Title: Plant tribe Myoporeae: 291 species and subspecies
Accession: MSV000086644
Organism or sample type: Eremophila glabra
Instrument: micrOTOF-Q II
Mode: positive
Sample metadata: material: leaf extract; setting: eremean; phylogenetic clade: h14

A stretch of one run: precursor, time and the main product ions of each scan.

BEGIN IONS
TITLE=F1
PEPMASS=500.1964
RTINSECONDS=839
69.0454 3
91.0508 4
191.0730 5
205.0866 5
208.0783 7
422.1758 25
423.1820 7
440.1734 7
442.1446 3
460.4009 3
482.1953 100
482.4262 4
483.1982 28
484.2004 6
END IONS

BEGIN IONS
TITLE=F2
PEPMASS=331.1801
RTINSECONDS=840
67.0537 17
69.0698 3
81.0705 6
83.0850 5
95.0856 4
109.1015 100
110.1049 9
159.0800 6
183.0804 3
187.0770 7
197.0965 5
205.0853 16
211.1078 4
215.0736 3
217.0846 6
223.0943 4
225.0931 3
228.0798 3
229.0850 13
230.0938 3
231.1045 6
239.1061 4
243.1008 9
248.1039 4
261.1111 4
301.1793 5
313.1808 13
314.1851 4
END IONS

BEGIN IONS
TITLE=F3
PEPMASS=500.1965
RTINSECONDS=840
162.1224 5
191.0674 8
208.0807 12
236.1069 5
422.1738 33
423.1776 12
441.1862 5
459.1763 5
482.1959 100
483.2000 33
484.1953 5
500.2038 100
END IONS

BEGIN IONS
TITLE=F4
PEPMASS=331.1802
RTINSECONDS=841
67.0539 12
69.0694 3
81.0694 7
83.0851 4
95.0863 3
109.1016 100
110.1048 8
159.0817 7
177.0542 3
187.0753 11
197.0964 3
201.0929 3
205.0863 16
211.1119 3
217.0851 7
225.0934 4
228.0799 4
229.0855 11
230.0922 4
231.1013 5
239.1075 3
243.1032 6
244.1071 3
257.1159 4
261.1108 3
301.1797 3
313.1807 12
314.1821 4
END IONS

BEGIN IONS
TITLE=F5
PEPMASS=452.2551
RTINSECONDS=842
211.1094 8
212.1201 8
213.1216 12
225.1218 19
225.1634 7
227.1457 10
228.1868 7
239.1447 23
240.1471 10
255.1693 14
255.2166 10
257.1575 7
269.1924 11
281.1893 100
281.2859 7
282.1982 14
297.1837 17
298.1934 10
299.2001 9
313.1750 16
315.1891 14
327.0853 9
341.2145 27
355.1991 6
373.1965 7
415.2001 11
433.2205 8
435.2296 8
END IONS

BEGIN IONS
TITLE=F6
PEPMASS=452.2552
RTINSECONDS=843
171.0783 5
178.0932 4
185.0915 7
197.1040 9
199.1259 4
211.1031 4
225.1282 10
227.1416 5
239.1412 19
240.1463 16
245.1255 4
255.1761 9
256.1603 5
269.1462 8
269.1931 11
270.1919 5
281.1903 100
282.1907 19
297.1932 4
298.1895 10
299.2048 12
314.1811 7
315.1936 9
316.1932 5
316.2451 5
341.2066 17
373.2230 5
433.2126 7
END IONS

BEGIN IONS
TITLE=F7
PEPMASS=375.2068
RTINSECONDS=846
97.0977 7
109.0985 13
131.0534 7
159.0775 32
171.0794 8
185.0730 6
185.1747 7
189.0931 6
199.1546 7
213.1296 15
214.1317 6
227.1429 86
228.1159 11
228.1528 26
229.1199 14
230.1249 6
241.1212 10
255.1645 8
269.1883 32
279.1758 15
293.1850 7
297.1878 40
299.1871 7
302.2157 8
315.1978 100
316.1953 19
317.2347 8
368.8530 6
END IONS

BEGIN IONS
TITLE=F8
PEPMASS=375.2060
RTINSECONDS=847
95.1017 6
129.0711 11
159.0815 21
161.0679 6
171.0819 9
177.0939 6
189.0898 7
211.1113 8
213.1276 24
214.1294 7
215.1081 6
227.1419 79
228.1489 18
229.1240 17
231.1192 8
239.0984 8
241.1215 9
242.1273 7
257.1208 8
257.1734 8
269.1884 26
269.2342 8
275.1562 10
295.1760 6
297.1849 54
298.1900 11
315.1951 100
316.2002 10
END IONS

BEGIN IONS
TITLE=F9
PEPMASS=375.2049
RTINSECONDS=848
119.0509 7
157.0938 7
159.0784 26
171.0776 9
185.1235 10
201.0535 10
208.1469 7
213.1300 20
215.0891 7
217.0797 8
219.0928 7
227.1413 90
228.1499 23
229.1228 13
239.1024 24
241.1163 12
241.1603 9
243.1084 11
257.1143 26
269.1898 35
269.2416 8
270.1898 7
292.1975 8
295.1778 7
297.1867 35
298.1802 16
315.1972 100
316.1987 22
END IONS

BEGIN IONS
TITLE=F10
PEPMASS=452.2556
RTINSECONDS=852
125.0974 9
172.0872 8
185.0968 8
186.1060 9
191.1060 9
211.1093 20
212.1243 8
213.1241 11
215.1490 11
219.0985 8
225.1345 14
227.1429 40
229.1198 9
233.1191 12
239.1446 28
240.1511 15
253.1637 13
255.1830 32
280.1769 10
281.1917 100
282.1921 18
285.1873 8
297.2033 8
298.1920 31
299.1942 18
315.1968 23
327.0893 7
341.2156 10
END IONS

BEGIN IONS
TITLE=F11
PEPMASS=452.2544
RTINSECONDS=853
95.0883 8
125.0928 10
135.1113 6
171.0834 10
199.1244 7
200.1232 11
211.1096 14
213.1433 9
225.1322 8
227.1405 16
228.1460 9
229.1226 6
233.1247 8
239.1458 23
240.1673 9
242.2079 7
253.1935 13
255.1731 18
258.1403 8
261.1480 7
281.1872 100
282.1949 37
283.1716 6
298.1995 33
299.1942 11
314.1775 6
315.1974 20
341.2091 6
END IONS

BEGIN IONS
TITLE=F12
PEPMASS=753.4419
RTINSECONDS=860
109.1020 2
177.0903 20
178.0911 2
189.0929 6
191.1084 5
207.1032 12
243.1382 4
281.1873 3
299.2003 100
300.2035 22
317.2108 72
318.2148 14
359.2214 41
360.2251 9
377.2356 22
378.2325 5
END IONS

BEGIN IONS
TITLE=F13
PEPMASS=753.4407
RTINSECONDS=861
109.1029 3
175.0727 3
177.0910 13
189.0924 6
191.1049 5
207.1018 12
243.1406 3
299.2004 100
300.2049 18
317.2118 72
318.2144 18
359.2231 33
360.2242 10
377.2337 22
378.2341 8
END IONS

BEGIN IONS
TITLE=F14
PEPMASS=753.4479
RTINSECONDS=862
95.0854 2
109.0987 3
175.0745 3
177.0905 11
189.0905 5
191.1086 7
207.1019 10
243.1379 5
299.2021 100
300.2043 22
317.2117 73
318.2158 20
359.2202 40
360.2253 10
376.2601 3
377.2379 22
378.2335 4
END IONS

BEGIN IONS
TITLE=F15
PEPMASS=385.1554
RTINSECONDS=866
69.0673 5
95.0884 13
185.0636 5
189.0484 7
199.0953 5
203.0794 9
209.0999 6
209.1352 6
213.0567 9
213.0931 13
214.0574 5
215.0657 13
224.1558 5
227.0953 10
228.1036 6
241.0492 6
241.0899 5
243.0595 12
251.1502 11
252.1432 7
270.1469 5
279.1373 19
297.1471 35
302.1298 14
325.1428 100
326.1501 27
343.1512 11
343.1945 7
END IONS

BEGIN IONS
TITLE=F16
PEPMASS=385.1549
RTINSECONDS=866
83.0845 6
95.0854 18
97.0660 7
187.0753 7
199.1094 6
213.0535 7
213.0959 10
215.0680 33
216.0755 5
227.0733 13
227.1074 11
241.0848 20
243.0664 13
251.1461 25
252.1507 6
255.1015 5
259.0669 9
269.1547 11
279.1383 14
280.1500 9
297.1504 42
298.1505 14
307.1321 6
325.1446 100
326.1467 19
327.1568 6
343.1519 24
344.1470 6
END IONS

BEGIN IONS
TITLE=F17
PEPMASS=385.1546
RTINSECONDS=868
69.0357 5
95.0879 20
199.0791 6
199.1318 5
201.0500 11
213.0534 7
213.0932 10
213.1288 7
215.0722 28
227.0692 9
227.1051 11
241.0482 8
241.0902 9
241.1583 6
243.0638 20
251.1494 20
255.1006 11
255.1348 8
269.1535 8
279.1415 24
287.1187 5
297.1495 38
298.1511 9
325.1450 100
326.1520 27
327.1550 8
343.1581 15
344.1528 6
END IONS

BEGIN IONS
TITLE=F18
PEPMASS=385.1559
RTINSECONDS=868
95.0881 19
171.0976 5
199.0808 8
203.0665 5
211.0829 5
213.0554 8
213.0958 16
215.0739 23
216.0815 7
223.1093 8
227.0733 8
227.1064 8
239.1050 5
241.0813 7
241.1493 7
243.0660 21
251.1398 13
269.1521 7
279.1413 15
283.1281 6
297.1494 38
298.1541 8
307.1292 7
315.1493 9
325.1429 100
326.1438 19
327.1419 6
343.1626 13
END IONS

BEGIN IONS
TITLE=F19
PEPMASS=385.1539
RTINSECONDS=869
83.0874 11
95.0891 19
203.0677 7
211.0767 7
213.0338 7
213.0654 7
213.0894 12
214.1004 7
215.0704 19
216.0729 8
227.0710 13
227.1202 11
241.0481 11
241.0799 10
241.1127 8
243.0630 14
251.1427 24
265.1227 10
269.1591 13
271.0626 9
279.1379 17
283.1277 8
297.1460 32
307.1474 9
325.1438 100
326.1489 28
343.1459 24
344.1571 8
END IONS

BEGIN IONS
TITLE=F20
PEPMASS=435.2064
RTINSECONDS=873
69.0687 9
81.0687 7
123.1260 7
159.0821 16
173.0929 12
175.1128 18
201.0543 9
201.1478 11
203.0694 20
205.0826 8
213.1285 24
215.0695 7
218.0844 7
231.1042 7
239.1082 17
241.1538 14
243.1019 12
245.1187 9
255.1333 7
257.1167 100
258.1213 19
271.1346 9
271.2037 9
281.1875 11
295.1692 10
299.2014 38
300.2020 8
313.1867 15
END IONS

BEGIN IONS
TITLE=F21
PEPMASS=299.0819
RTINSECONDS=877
69.0711 43
83.0836 23
109.0976 28
128.0549 20
131.0823 26
133.1058 18
142.0779 21
143.0826 46
145.0939 21
159.0862 24
175.0737 33
187.0741 20
201.0759 18
204.1066 21
212.1521 17
215.1039 27
241.1677 19
256.0731 70
257.0771 25
284.0716 100
285.0741 46
286.0985 31
END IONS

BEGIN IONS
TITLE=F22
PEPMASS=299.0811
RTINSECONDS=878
129.0706 13
131.0904 36
143.0853 18
145.1013 13
151.1191 9
154.0806 9
157.1017 10
167.0339 12
175.0836 22
187.0726 10
189.0887 9
215.1014 15
221.1706 10
229.1351 12
256.0726 43
257.0793 10
284.0674 100
285.0750 20
END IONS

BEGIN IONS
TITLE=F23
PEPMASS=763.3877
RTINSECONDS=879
223.8914 5
257.1187 23
295.1606 9
299.1293 10
299.1680 7
313.1874 31
313.2442 9
314.1869 19
317.1397 86
318.1583 11
319.1727 5
331.2084 10
355.1897 67
356.1952 20
356.2489 8
373.2023 100
374.2082 22
375.1937 5
391.2097 13
392.2087 6
513.6276 6
689.3317 5
690.3522 7
744.3560 5
746.5538 5
763.3931 5
END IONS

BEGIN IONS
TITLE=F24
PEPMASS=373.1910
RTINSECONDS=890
157.0671 5
160.0943 5
171.0775 7
213.1292 20
228.1104 4
239.1085 16
240.1145 7
257.1189 100
258.1214 15
267.1701 4
271.1296 8
295.1611 6
313.1849 5
317.1403 4
END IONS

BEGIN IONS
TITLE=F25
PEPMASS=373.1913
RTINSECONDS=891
83.1083 2
157.0689 2
159.0860 2
171.0813 10
185.0955 4
195.1092 2
201.0523 3
211.1075 2
213.1270 32
214.1516 3
215.0708 5
239.1063 24
239.2205 3
240.1149 4
243.0997 2
245.1139 2
253.1420 2
257.1175 100
257.2824 2
258.1200 24
269.1947 2
271.1359 3
272.1583 2
297.1777 3
313.1763 3
317.1370 7
END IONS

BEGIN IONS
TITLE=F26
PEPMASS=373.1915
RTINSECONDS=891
157.0660 2
171.0810 4
185.0908 3
201.0524 3
213.1291 28
214.1326 6
215.0676 5
229.0894 3
239.1058 21
240.1123 3
241.1144 3
253.1174 2
257.1177 100
258.1173 16
267.1823 2
271.1364 4
295.1710 3
296.1749 3
313.1794 3
317.1409 10
END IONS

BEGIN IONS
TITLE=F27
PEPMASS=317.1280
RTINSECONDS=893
117.0718 6
143.0867 5
157.0625 17
157.0969 6
157.1716 5
158.0686 5
171.0802 21
172.0859 7
183.1119 8
185.0992 6
186.0945 6
186.1465 5
195.1110 5
198.1006 10
201.0517 6
211.1106 14
213.1296 100
213.2306 6
214.1273 25
215.0693 14
215.1268 8
216.0867 5
239.1066 60
240.1120 12
257.1182 48
258.1185 11
258.1588 8
300.0602 7
END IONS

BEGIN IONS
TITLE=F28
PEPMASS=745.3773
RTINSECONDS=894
239.1976 4
257.1130 12
287.1612 3
295.1764 6
313.1738 11
314.1844 5
317.1392 100
318.1396 20
319.1475 4
355.1888 49
356.1944 14
373.2029 66
374.2040 15
375.2081 3
572.4592 5
END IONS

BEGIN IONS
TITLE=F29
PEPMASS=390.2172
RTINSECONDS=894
111.0734 3
171.0788 5
183.1072 3
185.1003 3
212.1105 3
213.1272 26
214.1277 3
214.1565 4
215.0914 3
217.1006 3
239.1081 14
239.2025 3
240.1085 5
241.1165 3
253.1173 4
257.1183 100
258.1214 23
271.1458 4
295.1844 5
304.1113 3
313.1741 5
314.1807 3
317.1384 17
318.1393 3
351.2461 3
376.2636 12
END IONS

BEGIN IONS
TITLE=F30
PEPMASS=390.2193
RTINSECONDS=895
161.0951 3
171.0900 5
198.8922 3
213.1262 14
214.1276 4
215.0724 5
229.1157 4
239.1076 12
245.1109 3
253.1180 4
257.1162 100
258.1245 12
269.1975 3
271.1494 4
295.1752 4
313.1755 6
317.1356 10
318.1426 3
376.2553 12
END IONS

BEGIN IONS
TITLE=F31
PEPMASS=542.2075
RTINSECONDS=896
209.0873 9
422.2119 13
464.1931 22
482.1877 17
500.1875 13
500.2501 9
501.1917 7
524.2119 100
525.2055 42
END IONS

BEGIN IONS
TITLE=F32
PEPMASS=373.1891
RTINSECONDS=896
109.0984 2
157.0660 3
171.0894 4
201.0527 2
213.1276 26
214.1346 5
215.0672 5
215.1264 3
239.1073 18
240.1062 5
241.1143 4
257.1172 100
258.1208 21
259.1251 3
271.1282 4
295.1630 4
313.1869 3
317.1400 9
END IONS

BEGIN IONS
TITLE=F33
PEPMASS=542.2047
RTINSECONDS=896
161.0930 7
191.0787 8
208.0743 11
236.0975 6
422.1863 11
464.2155 17
464.4957 7
482.1935 17
500.2141 11
524.2103 100
525.2056 31
526.1763 5
527.2629 5
END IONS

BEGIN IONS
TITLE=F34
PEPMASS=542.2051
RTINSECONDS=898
160.1210 5
191.0682 10
208.0818 10
317.1728 5
422.1847 10
423.1768 7
440.1962 7
464.1612 15
464.2830 6
473.3329 5
482.1897 20
483.1961 10
500.2061 15
500.2641 8
501.3320 5
524.2070 100
525.2075 32
END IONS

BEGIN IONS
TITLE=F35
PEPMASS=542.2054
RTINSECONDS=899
191.0712 10
192.0671 6
208.0814 6
281.2366 7
422.1713 12
464.1870 14
464.2471 10
482.1891 14
500.2046 14
519.4269 6
524.2067 100
525.2034 35
525.3054 13
END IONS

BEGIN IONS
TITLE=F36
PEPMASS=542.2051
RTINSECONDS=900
95.0936 8
147.0709 11
191.0708 19
422.1853 9
464.1810 13
465.1865 9
482.1852 20
482.2476 14
483.2090 9
500.2339 13
524.2091 100
525.2128 44
526.2402 10
END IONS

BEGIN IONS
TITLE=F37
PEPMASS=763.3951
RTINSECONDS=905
121.0974 5
257.1178 6
258.1255 5
271.1331 7
295.1677 11
297.2293 4
313.1782 37
314.1844 6
315.2053 7
317.1384 82
318.1429 24
319.1501 6
355.1859 27
355.2381 11
355.3365 7
356.2389 6
357.2153 10
373.2035 100
374.1997 30
375.2009 6
391.2014 18
493.6588 5
569.7988 4
602.4973 5
689.3400 5
729.5895 5
745.4023 11
746.3870 10
END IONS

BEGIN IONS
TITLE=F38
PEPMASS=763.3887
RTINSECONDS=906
147.0828 4
227.1523 4
245.1018 5
257.1206 13
269.1804 5
295.1666 9
297.1836 6
299.1324 6
299.1967 4
313.1815 22
314.1841 6
317.1381 100
318.1391 23
319.1389 4
331.1873 6
331.2359 4
355.1953 24
356.2208 6
373.2010 84
374.2118 11
375.2022 5
391.2414 10
392.1983 4
639.4061 4
729.3596 4
745.3893 4
746.3797 4
746.4739 5
END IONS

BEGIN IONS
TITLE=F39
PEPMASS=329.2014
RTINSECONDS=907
69.0693 11
81.0706 5
95.1159 5
109.0986 8
115.0518 6
157.0662 5
159.0773 14
161.0937 6
171.0761 11
173.1091 5
185.0966 11
187.0749 6
199.1115 21
200.1019 6
201.1002 7
213.1298 44
214.1335 5
214.1817 5
227.1414 7
229.0777 6
241.1154 5
251.1772 7
255.1355 6
269.1896 100
270.1893 19
297.1947 11
END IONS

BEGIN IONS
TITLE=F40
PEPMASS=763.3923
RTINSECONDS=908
117.0720 7
257.1191 16
258.1205 6
271.1348 5
295.1666 7
296.1672 6
297.1838 5
313.1765 39
313.3402 5
314.1853 6
315.2435 7
317.1387 100
318.1408 24
319.1513 5
331.1839 13
355.1910 34
356.1985 8
364.2586 8
373.1991 100
374.0967 6
374.2032 29
374.2558 7
375.2055 6
391.2119 14
392.2155 5
477.3417 5
745.3845 19
745.5093 5
END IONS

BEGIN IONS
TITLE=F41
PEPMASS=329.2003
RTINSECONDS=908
69.0687 12
81.0677 5
93.0690 5
109.1023 8
145.0628 4
159.0821 12
160.0856 4
161.0978 6
171.0811 9
173.1001 4
185.0947 13
186.1027 4
187.0752 12
187.1095 5
188.0774 4
199.1137 12
200.1179 8
201.1272 6
213.1261 40
214.1413 10
227.1419 7
227.2057 5
241.1915 5
255.1358 5
269.1909 100
270.1984 19
297.1838 28
298.1966 6
END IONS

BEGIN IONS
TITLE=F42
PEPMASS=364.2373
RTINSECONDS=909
69.0706 8
71.0875 9
109.0984 6
145.0659 11
157.0635 30
158.0694 9
159.0845 10
161.0863 6
173.0646 6
175.0843 8
185.1039 7
187.0774 13
189.0511 10
199.1177 9
201.1254 29
203.0675 12
203.0994 7
213.1254 30
214.1253 6
231.1441 6
241.1191 11
255.1376 9
257.1958 16
269.1926 100
270.1961 16
287.2162 10
297.1885 16
299.2467 6
END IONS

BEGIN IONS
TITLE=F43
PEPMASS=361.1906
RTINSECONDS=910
71.0852 25
109.1049 5
145.0640 77
146.0699 7
157.0647 9
159.0824 15
173.1013 6
177.0547 5
178.0654 5
185.0661 6
187.1081 6
189.0538 100
190.0614 14
191.0676 16
199.1157 5
201.1212 14
203.0692 23
213.1171 5
216.0824 5
217.0471 22
231.1014 12
245.1167 8
249.0841 5
257.1953 14
269.1880 41
283.1842 6
297.1819 9
301.1797 7
END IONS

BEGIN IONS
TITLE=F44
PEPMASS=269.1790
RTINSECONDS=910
80.9723 7
98.9836 100
159.0833 11
171.0849 6
172.1269 6
185.0987 9
199.1103 14
211.1117 7
213.1315 9
227.1365 6
END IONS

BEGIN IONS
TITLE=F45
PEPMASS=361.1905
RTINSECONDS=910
69.0697 5
71.0843 20
117.0698 5
145.0649 66
146.0683 9
155.0584 6
157.0633 11
159.0794 16
171.0421 5
175.0402 4
177.0530 8
187.0695 4
189.0547 100
190.0596 11
191.0705 12
199.1158 5
201.1290 7
203.0720 17
204.0733 6
213.1213 4
217.0552 11
231.1123 8
245.1184 10
257.1920 7
269.1978 12
283.1671 8
301.1790 4
329.1733 4
END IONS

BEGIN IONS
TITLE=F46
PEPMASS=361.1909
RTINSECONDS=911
69.0699 3
71.0855 17
145.0645 78
146.0670 6
157.0665 5
159.0828 9
171.0448 4
173.0599 4
173.0921 5
177.0533 8
189.0557 100
190.0633 7
191.0681 13
199.1147 3
201.0607 4
201.1358 4
203.0693 17
205.0848 7
217.0493 11
217.0812 9
218.0590 3
231.0998 8
245.1126 9
257.1904 5
269.1918 7
283.1667 5
301.1809 5
329.1711 6
END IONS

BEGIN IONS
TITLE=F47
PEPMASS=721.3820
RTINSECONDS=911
189.0541 57
190.0554 12
203.0823 6
217.0488 15
249.0767 81
250.0893 11
257.1927 6
263.0961 6
283.1722 8
301.1793 74
302.1812 14
311.1667 14
313.1858 8
329.1766 75
330.1792 23
331.0773 13
331.1155 10
331.1669 6
331.2549 7
332.0895 7
341.1109 5
343.1862 23
347.1859 11
348.1866 9
361.2027 100
362.2030 19
373.2034 10
391.2164 7
END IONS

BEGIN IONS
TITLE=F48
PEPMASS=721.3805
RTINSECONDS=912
71.0905 6
189.0563 54
190.0539 6
217.0503 14
231.0688 7
245.1203 10
249.0750 64
250.0783 15
263.0944 9
271.1371 7
283.1703 10
301.1799 74
302.1845 20
311.1634 14
313.1868 5
315.1966 6
329.1761 76
330.1799 19
331.0848 22
331.1764 10
343.1918 17
347.1834 13
361.2033 100
362.2029 27
363.2079 5
373.1962 8
373.2585 5
391.2096 5
END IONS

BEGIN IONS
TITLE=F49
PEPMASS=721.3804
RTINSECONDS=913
189.0551 48
190.0616 8
217.0528 14
249.0768 85
250.0748 9
257.1951 10
263.0883 8
283.1720 7
301.1774 74
302.1893 15
311.1657 8
313.1772 7
317.1531 10
329.1752 97
329.2931 7
330.1786 17
331.0833 33
331.1472 12
331.1902 12
332.0807 8
343.1896 30
347.2021 10
348.1991 7
361.2019 100
362.2037 23
363.1894 10
373.1959 16
391.2328 10
END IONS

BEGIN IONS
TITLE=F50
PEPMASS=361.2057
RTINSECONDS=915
69.0685 6
71.0854 15
117.0708 6
145.0649 68
146.0697 7
156.0430 4
157.0626 5
159.0812 9
171.0403 10
177.0513 11
185.0563 5
188.1061 5
189.0554 100
190.0595 11
191.0684 14
199.0507 6
201.1288 6
203.0685 25
207.0708 5
217.0491 15
217.0835 12
218.0576 4
231.0959 10
245.1149 11
269.1832 4
283.1614 6
301.1820 8
329.1767 5
END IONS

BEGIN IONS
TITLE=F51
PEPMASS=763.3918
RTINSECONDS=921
123.1212 5
241.1240 4
257.1197 9
267.1608 4
271.1176 4
275.1292 100
276.1295 15
277.1293 5
295.1601 4
297.1848 4
299.1327 5
313.1777 31
314.1802 14
315.1931 6
317.1375 14
331.1874 82
332.1876 10
355.1939 12
373.2080 14
374.1966 7
391.2060 8
391.2618 6
415.2140 20
433.2288 28
434.2513 8
705.3661 4
747.3719 5
761.4265 4
END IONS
